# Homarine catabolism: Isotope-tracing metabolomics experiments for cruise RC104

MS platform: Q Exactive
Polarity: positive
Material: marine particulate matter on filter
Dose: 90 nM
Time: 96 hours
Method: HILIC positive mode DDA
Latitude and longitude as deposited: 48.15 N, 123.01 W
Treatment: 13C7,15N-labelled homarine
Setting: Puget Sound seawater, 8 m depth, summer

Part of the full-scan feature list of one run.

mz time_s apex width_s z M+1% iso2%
138.0315 348 1.3e4 5 - - -
138.0280 348 9.3e3 12 - - -
100.0759 350 7.3e4 5 - - -
162.0758 350 3.1e4 36 - - -
199.1108 350 2.7e4 22 - - -
107.0705 350 2.0e4 11 - - -
101.1076 350 8.3e3 29 - - -
138.4750 351 8.1e4 7 - - -
138.0233 351 5.7e4 22 - - -
215.0890 351 1.6e4 19 - - -
176.0350 351 1.4e4 10 - - -
107.0494 351 1.2e4 9 - - -
83.0561 352 2.8e4 21 - - -
82.0531 352 2.0e4 37 - - -
137.1073 352 1.7e4 11 - - -
195.0876 352 1.1e4 13 - - -
138.0841 354 7.5e4 13 - - -
154.0441 354 5.7e4 49 - - -
343.2949 354 4.5e4 86 - - -
112.0871 354 1.3e4 34 - - -
332.1849 355 2.1e4 28 - - -
133.0634 355 2.0e4 47 - - -
180.0441 356 3.0e4 32 - - -
436.3415 356 2.0e4 9 - - -
67.0423 356 1.9e4 18 - - -
60.0579 356 1.9e4 7 - - -
311.1265 356 1.6e4 30 - - -
137.6369 357 8.2e4 11 - - -
95.0688 357 5.6e4 10 - - -
138.0314 357 3.9e4 8 - - -
102.0341 357 3.0e4 12 - - -
125.0379 357 2.1e4 21 - - -
165.0675 357 2.0e4 161 - - -
383.3989 358 4.4e4 107 - - -
98.9845 358 3.3e4 8 - - -
269.1604 358 3.2e4 21 - - -
261.1205 358 2.4e4 45 - - -
114.5585 358 2.4e4 16 - - -
220.1692 358 1.5e4 21 - - -
143.0269 359 2.6e4 15 - - -
